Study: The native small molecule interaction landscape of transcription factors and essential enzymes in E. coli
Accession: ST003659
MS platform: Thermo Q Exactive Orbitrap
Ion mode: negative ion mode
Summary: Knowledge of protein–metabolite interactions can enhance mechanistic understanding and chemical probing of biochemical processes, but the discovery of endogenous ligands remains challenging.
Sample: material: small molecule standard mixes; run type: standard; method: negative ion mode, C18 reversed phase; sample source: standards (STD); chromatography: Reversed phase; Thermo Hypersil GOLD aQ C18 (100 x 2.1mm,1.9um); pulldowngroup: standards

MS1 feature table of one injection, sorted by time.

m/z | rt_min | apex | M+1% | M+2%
309.076 | 2.39 | 1.0e4 | - | -
485.186 | 2.41 | 3.0e4 | - | -
475.158 | 2.41 | 2.4e4 | - | -
159.844 | 2.41 | 2.0e4 | - | -
538.808 | 2.41 | 1.2e4 | - | -
358.961 | 2.42 | 9.0e4 | - | -
458.076 | 2.42 | 3.9e4 | - | -
342.983 | 2.42 | 2.2e4 | - | -
197.081 | 2.42 | 2.1e4 | - | -
201.007 | 2.42 | 1.7e4 | - | -
410.955 | 2.44 | 8.1e4 | - | -
265.020 | 2.44 | 6.6e4 | - | -
253.003 | 2.44 | 4.1e4 | - | -
270.969 | 2.44 | 2.9e4 | - | -
382.961 | 2.44 | 2.4e4 | - | -
265.974 | 2.44 | 1.7e4 | - | -
442.825 | 2.44 | 1.2e4 | - | -
194.926 | 2.44 | 1.0e4 | - | -
238.895 | 2.44 | 9.0e3 | - | -
371.891 | 2.44 | 8.9e3 | - | -
162.841 | 2.46 | 3.4e4 | - | -
177.844 | 2.46 | 1.0e4 | - | -
242.058 | 2.48 | 1.9e4 | - | -
454.821 | 2.48 | 1.6e4 | - | -
166.050 | 2.48 | 1.0e4 | - | -
270.874 | 2.48 | 9.7e3 | - | -
420.892 | 2.48 | 8.4e3 | - | -
464.018 | 2.50 | 1.2e5 | 14 | -
272.090 | 2.50 | 5.5e4 | - | -
257.082 | 2.50 | 3.1e4 | - | -
448.041 | 2.50 | 2.7e4 | - | -
227.034 | 2.50 | 2.6e4 | - | -
245.081 | 2.50 | 2.1e4 | - | -
593.976 | 2.50 | 1.5e4 | - | -
239.092 | 2.50 | 1.5e4 | - | -
296.992 | 2.50 | 1.2e4 | - | -
431.029 | 2.50 | 1.1e4 | - | -
318.096 | 2.50 | 1.1e4 | - | -
173.957 | 2.50 | 1.1e4 | - | -
534.818 | 2.50 | 1.1e4 | - | -
387.868 | 2.50 | 1.0e4 | - | -
324.032 | 2.51 | 8.6e4 | 15 | 32
199.097 | 2.51 | 7.0e4 | - | -
318.083 | 2.51 | 7.0e4 | 22 | -
453.990 | 2.51 | 2.1e4 | - | -
402.048 | 2.51 | 1.9e4 | - | -
212.915 | 2.51 | 1.8e4 | - | -
213.055 | 2.51 | 1.3e4 | - | -
350.033 | 2.51 | 1.1e4 | - | -
255.088 | 2.51 | 1.1e4 | - | -
328.086 | 2.51 | 1.0e4 | - | -
216.906 | 2.51 | 1.0e4 | - | -
394.854 | 2.51 | 8.4e3 | - | -
372.869 | 2.51 | 8.3e3 | - | -
252.916 | 2.51 | 7.6e3 | - | -
239.034 | 2.53 | 5.9e4 | - | -
155.107 | 2.53 | 2.0e4 | - | -
284.267 | 2.53 | 1.1e4 | - | -
240.043 | 2.53 | 8.7e3 | - | -
380.945 | 2.53 | 8.6e3 | - | -
308.844 | 2.53 | 7.8e3 | - | -
258.858 | 2.53 | 7.5e3 | - | -
312.883 | 2.53 | 7.3e3 | - | -
250.987 | 2.55 | 2.0e4 | - | -
303.051 | 2.55 | 1.9e4 | - | -
222.924 | 2.55 | 1.6e4 | - | -
186.113 | 2.55 | 1.4e4 | - | -
423.872 | 2.55 | 1.3e4 | - | -
430.816 | 2.55 | 1.2e4 | - | -
294.946 | 2.55 | 1.2e4 | - | -
232.946 | 2.55 | 1.0e4 | - | -
402.916 | 2.55 | 9.5e3 | - | -
366.850 | 2.55 | 9.4e3 | - | -
458.818 | 2.55 | 9.3e3 | - | -
181.050 | 2.55 | 8.8e3 | - | -
212.900 | 2.55 | 7.7e3 | - | -
320.056 | 2.57 | 2.3e4 | - | -
214.909 | 2.57 | 2.2e4 | - | -
329.055 | 2.57 | 1.4e4 | - | -
276.066 | 2.57 | 1.3e4 | - | -
346.902 | 2.57 | 1.1e4 | - | -
400.841 | 2.57 | 9.5e3 | - | -
211.039 | 2.57 | 9.4e3 | - | -
198.931 | 2.57 | 8.4e3 | - | -
190.050 | 2.57 | 7.6e3 | - | -
548.852 | 2.57 | 5.9e3 | - | -
234.942 | 2.59 | 1.1e4 | - | -
352.934 | 2.59 | 9.4e3 | - | -
530.842 | 2.59 | 8.8e3 | - | -
250.913 | 2.59 | 8.5e3 | - | -
652.758 | 2.59 | 8.5e3 | - | -
231.087 | 2.59 | 6.9e3 | - | -
438.880 | 2.59 | 6.7e3 | - | -
261.041 | 2.59 | 6.7e3 | - | -
396.849 | 2.61 | 9.0e3 | - | -
558.778 | 2.61 | 8.7e3 | - | -
330.894 | 2.61 | 8.5e3 | - | -
556.804 | 2.61 | 7.7e3 | - | -
376.918 | 2.61 | 6.7e3 | - | -
269.045 | 2.62 | 8.6e4 | 19 | -
